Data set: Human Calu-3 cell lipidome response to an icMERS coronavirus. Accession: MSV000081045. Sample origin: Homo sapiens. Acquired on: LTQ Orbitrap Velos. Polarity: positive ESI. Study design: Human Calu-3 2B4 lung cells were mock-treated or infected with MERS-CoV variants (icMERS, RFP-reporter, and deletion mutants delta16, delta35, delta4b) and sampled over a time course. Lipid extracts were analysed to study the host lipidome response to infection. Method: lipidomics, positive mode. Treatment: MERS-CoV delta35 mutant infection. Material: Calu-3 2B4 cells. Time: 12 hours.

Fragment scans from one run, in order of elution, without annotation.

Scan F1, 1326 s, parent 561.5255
strong (>30%): 280.2664 281.2574 282.2661
medium (5-30%): 246.1864 263.1545 264.2692 543.5286 544.6352
weak (<5%): 245.2884 247.2532 265.2781 294.3170 390.4047 443.3336 461.4608 475.8351 501.5451 526.7196

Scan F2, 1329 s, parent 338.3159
strong (>30%): 254.0407 296.2379 303.3592 320.2625 321.3124
medium (5-30%): 156.0868 175.0561 178.0992 179.1342 184.2336 198.2538 207.1640 219.2161 225.1784 226.0789 228.0822 233.1870 235.1839 236.1674 237.1493 240.0451 249.1941 251.2341 266.2509 267.7446 280.1447 285.3203 292.3157 293.3357 310.2879 330.1972
weak (<5%): 136.9989 148.9768 167.0433 270.2421 274.3367

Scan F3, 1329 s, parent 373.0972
strong (>30%): 268.9965 283.2632 287.0068
medium (5-30%): 266.9989 268.0015 283.0483 284.2668 285.0093 286.0096 301.0580 357.0678
weak (<5%): 144.1057 149.0441 172.1580 176.9439 243.8185 264.8946 270.9756 312.8115 323.3882

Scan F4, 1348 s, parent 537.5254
strong (>30%): 268.2371 269.2491 270.2527
medium (5-30%): 519.5332 520.3495
weak (<5%): 252.2936 281.1180 504.2107 521.2187

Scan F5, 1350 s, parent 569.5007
strong (>30%): 465.4093 551.4847 552.5339 569.5029
medium (5-30%): 169.1055 266.2726 286.2897 287.3419 290.1459 301.2986 302.3009 303.0974 320.2938 321.3980 329.1944 333.3902 342.2894 416.3651 429.3592 431.0931 447.1909 471.4489 481.5338 482.5484 483.4678 484.4636 488.2964 511.3142 524.8903 527.3110 534.4861 535.3792 536.5598 546.9777 553.5652 560.7092

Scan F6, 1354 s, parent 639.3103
strong (>30%): 583.2487
medium (5-30%): 394.0895 395.0912 526.1838 527.1864 582.2459 639.3124
weak (<5%): 337.0245 338.0268 339.0271 393.0866 470.1200 471.1235 525.1809

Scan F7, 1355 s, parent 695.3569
strong (>30%): 597.5218 610.4299 635.6981 636.4291 637.3938 647.4355 658.4268 659.6416 660.4245 676.7645 677.5721 686.9929
medium (5-30%): 179.1294 184.1875 273.3293 326.2304 394.3421 437.3018 474.0120 491.7631 492.4565 524.6625 552.5101 561.5712 563.4968 565.4773 573.5983 613.6511 639.7011 650.8203 651.7180 661.5410 663.1055
weak (<5%): 352.7568 526.3949

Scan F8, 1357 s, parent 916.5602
strong (>30%): 581.2427 637.3057
medium (5-30%): 393.0865 525.1799
weak (<5%): 337.0237

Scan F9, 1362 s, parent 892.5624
strong (>30%): 581.2427 637.3058
medium (5-30%): 256.2635 393.0864 525.1801
weak (<5%): 337.0239

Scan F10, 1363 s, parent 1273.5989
strong (>30%): 525.1835 581.2438
medium (5-30%): 261.0858 528.0924 612.9622 637.3065 943.7069 1233.6868
weak (<5%): 100.0851 187.2256 199.0645 282.8322 394.0314 405.3235 465.4635 494.1493 1170.4626

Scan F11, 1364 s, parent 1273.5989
strong (>30%): 581.3101 637.3746
medium (5-30%): 525.2239
weak (<5%): 469.2593

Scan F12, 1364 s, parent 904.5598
strong (>30%): 525.1804 581.2429
medium (5-30%): 337.0240 393.0866 469.1179 637.3054
weak (<5%): 147.1169 239.0471

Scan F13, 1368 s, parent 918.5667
strong (>30%): 581.2424 582.2457 583.2488 639.3115
medium (5-30%): 393.0868 394.0901 525.1816 526.1834 527.1869 637.3082 638.3087
weak (<5%): 245.2274 337.0233 470.1107

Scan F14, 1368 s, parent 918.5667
strong (>30%): 638.4093 639.3868
medium (5-30%): 637.4036
weak (<5%): 280.2496 281.2426 582.3420 583.3104

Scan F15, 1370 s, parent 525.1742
strong (>30%): 469.1190 525.1815
medium (5-30%): 239.0476 337.0247 413.0562 470.1222
weak (<5%): 141.0704 159.0810 169.0767 227.0477 240.0509 283.1102 295.1103 313.1208 393.0877 414.0595

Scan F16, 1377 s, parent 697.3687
strong (>30%): 581.2421 637.3052
medium (5-30%): 413.0415 525.1780 577.5182 599.4977 659.2891
weak (<5%): 184.0748 208.9354 216.1963 234.7309 254.1479 273.8037 299.8870 510.0316 586.9356

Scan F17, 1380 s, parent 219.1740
strong (>30%): 95.0719 121.1425 135.0959 149.1084 163.1268 201.2378 203.2133
medium (5-30%): 67.0912 79.0650 93.0733 109.0996 123.1425 159.0546 161.1542 162.1345 185.1544
weak (<5%): 88.9547 132.0907 154.9841 174.9891 201.9347

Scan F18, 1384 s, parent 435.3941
strong (>30%): 154.0726 171.1155 418.4510
medium (5-30%): 417.4757
weak (<5%): 400.4833 419.4412

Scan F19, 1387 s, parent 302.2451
strong (>30%): 201.1189 284.2978
medium (5-30%): 217.1772 219.2001 230.0161 231.1280 237.0201 285.2031
weak (<5%): 81.0925 133.0324 176.1165 266.2860 285.8690

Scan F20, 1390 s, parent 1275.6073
strong (>30%): 581.2631 582.2720 637.3593 638.3503 639.3162
medium (5-30%): 525.1699 526.1983 527.2684 583.2667
weak (<5%): 469.1970 470.1370

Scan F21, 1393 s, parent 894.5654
strong (>30%): 638.4772 639.4163
medium (5-30%): 637.4860
weak (<5%): 582.3946 583.3546

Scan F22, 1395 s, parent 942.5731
strong (>30%): 393.0864 525.1798 581.2424
medium (5-30%): 337.0233 469.1180 637.3055
weak (<5%): 147.1168 291.9727

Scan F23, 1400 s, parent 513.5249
strong (>30%): 256.2636 257.2672 258.2700
weak (<5%): 189.8544 266.2514 280.3258 382.3418 402.8919

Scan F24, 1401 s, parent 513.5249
strong (>30%): 256.2571 257.2534 258.2519

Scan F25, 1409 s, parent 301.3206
strong (>30%): 283.3212
medium (5-30%): 158.9291 164.8586 213.1240 217.2373 242.2039 256.1827 265.2632 285.2053
weak (<5%): 156.0696 157.0848 177.1587 216.1441 223.1049 228.1845 255.3130 259.2467 272.2078 273.3400 282.1421

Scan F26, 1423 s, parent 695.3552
strong (>30%): 184.0577 407.3910 440.1909 568.2149 583.5006 597.5667 611.1876 635.5128 637.4258 676.6812 677.5794 678.4979
medium (5-30%): 253.1184 367.1371 410.4201 438.2021 439.2450 447.5006 465.1887 519.4314 549.4792 569.6453 577.4131 592.3669 593.6167 595.4901 610.3433 615.7509 639.4499 646.6329 651.2667 659.4217 660.4759 671.8291 682.3862 690.3605

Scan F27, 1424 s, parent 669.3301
strong (>30%): 369.1827 557.2067 613.2686 669.3313
medium (5-30%): 181.0262 245.0939 283.1094 313.1200
weak (<5%): 189.0312 227.0469 339.1720 353.1880 383.1982 501.1443

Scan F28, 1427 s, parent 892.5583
strong (>30%): 581.2427 637.3055
medium (5-30%): 256.2637 393.0869 525.1805

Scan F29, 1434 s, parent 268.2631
strong (>30%): 233.2576 251.2963 268.2671
medium (5-30%): 102.1004 149.1630 184.2195
weak (<5%): 71.0991 88.0722 95.1250 100.1287 114.0995 116.0913 123.0837 125.0764 128.0529 135.1519 137.1254 156.1397 186.2226 198.1257 212.2451 231.2052 249.2720

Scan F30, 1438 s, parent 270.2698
strong (>30%): 253.2428
medium (5-30%): 235.2375 252.1963
weak (<5%): 142.0845 155.0922 159.1709 169.1062 171.1412 184.0244 186.0832 191.1063 206.9676 217.2196 228.1818 253.9533

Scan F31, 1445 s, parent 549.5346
strong (>30%): 268.2515 282.2680
medium (5-30%): 184.0229 532.4401
weak (<5%): 531.4432

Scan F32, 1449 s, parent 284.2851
strong (>30%): 249.2168 267.2338
medium (5-30%): 247.2081 248.2399 266.2595
weak (<5%): 164.1390 171.1125 178.1279 199.1644 228.2798

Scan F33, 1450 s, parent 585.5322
strong (>30%): 526.3405 527.3149 567.5032 568.4434 585.5378
medium (5-30%): 218.1319 219.2460 221.1928 261.2736 282.2551 303.1973 304.2503 305.2040 328.3539 329.2190 403.2584 451.3278 452.2747 453.2533 455.3200 477.3895 487.4418 497.4926 500.7083 501.4442 524.1785 525.1992 528.3451 529.2938 530.2873 541.5477 544.3907 548.4904 549.4177 550.7068 569.6417

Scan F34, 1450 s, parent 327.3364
strong (>30%): 251.0712 309.2866
medium (5-30%): 111.1308 193.1870 197.0399 198.1223 209.1657 215.1386 253.2555 255.1989 265.2291 267.3198 269.2388 282.3168 283.2488 291.3616 310.2824
weak (<5%): 124.0104 129.0981 132.0463 133.1549 152.1853 169.1832 175.0197 175.8248 177.0974 184.0688 239.2429 243.2649 252.0988 259.0924 271.1266 281.3031 292.2037 297.2598 311.1825

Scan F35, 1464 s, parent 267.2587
strong (>30%): 248.2120 249.2216
medium (5-30%): 81.0603 95.0802 97.0807 98.1338 109.1035 110.1007 111.0505 112.0336 124.0967 135.0535 136.1181 137.0862 149.1566 150.0994 151.0589 152.1276 164.1557 165.1178 166.1177 192.1638 247.1628
weak (<5%): 71.0510 82.1030 84.1023 114.0521 122.9910 125.0351 126.0929 138.1230 139.1019 153.1592 163.1875 177.9852 180.7791

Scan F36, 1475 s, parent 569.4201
strong (>30%): 288.2641 551.4526
medium (5-30%): 283.2296 311.3213 428.7871 437.2205 451.3411 495.5967 509.4831 552.5563
weak (<5%): 269.2054 279.3056 284.2788 303.2037 321.1704 339.3249 347.1535 353.2085 383.3483 425.3449 429.5052 439.3837 441.2242 449.8494 458.8700 484.2058 486.2469 497.4352 506.3860 510.4699 511.3564 523.5753 526.8385 533.6907 537.5981 541.3793

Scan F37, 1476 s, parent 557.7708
strong (>30%): 417.2352 497.4741 539.4078 540.3691
medium (5-30%): 164.0483 217.2263 277.0524 293.2782 294.2389 299.2270 309.1095 323.2531 343.2089 347.4081 366.2712 372.2932 395.3810 404.2810 411.4047 429.2390 455.4762 457.4031 469.3276 472.2374 483.4143 484.3789 502.3300 512.4739 513.4828 514.3989 515.3807 521.1984 522.4158 524.4210 541.4108 549.1915

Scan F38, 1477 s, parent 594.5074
strong (>30%): 282.2792 313.2356 344.1927 346.2081
medium (5-30%): 234.0831 245.2265 248.0992 257.1733 263.2372 264.1811 265.2524 280.2633 362.2037
weak (<5%): 95.0851 109.1010 121.1010 123.1166 135.1168 149.1324 156.1387 165.1642 170.1533 184.1694 198.1853 247.2427 250.1662 299.2202

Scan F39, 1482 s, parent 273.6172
strong (>30%): 108.0026 175.0840 188.1259 195.9867 255.2386 257.2727
medium (5-30%): 70.9101 103.1236 119.1277 149.1101 189.0334 189.9777 195.1211 200.9650 214.1714 215.1015 217.9601 227.1347 243.2970 244.1971

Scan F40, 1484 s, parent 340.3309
strong (>30%): 185.9778 267.3261 270.2167 280.3404
medium (5-30%): 123.1064 137.9339 144.1040 159.1621 175.1294 182.2137 184.2313 200.0873 213.1063 214.1470 228.1138 232.2618 235.1153 242.0751 256.2565 263.3104 269.2743 277.3419 278.2418 279.3159 281.2733 284.2738 286.3563 294.3291 295.2758 296.2515 308.7507 311.2743 338.2918
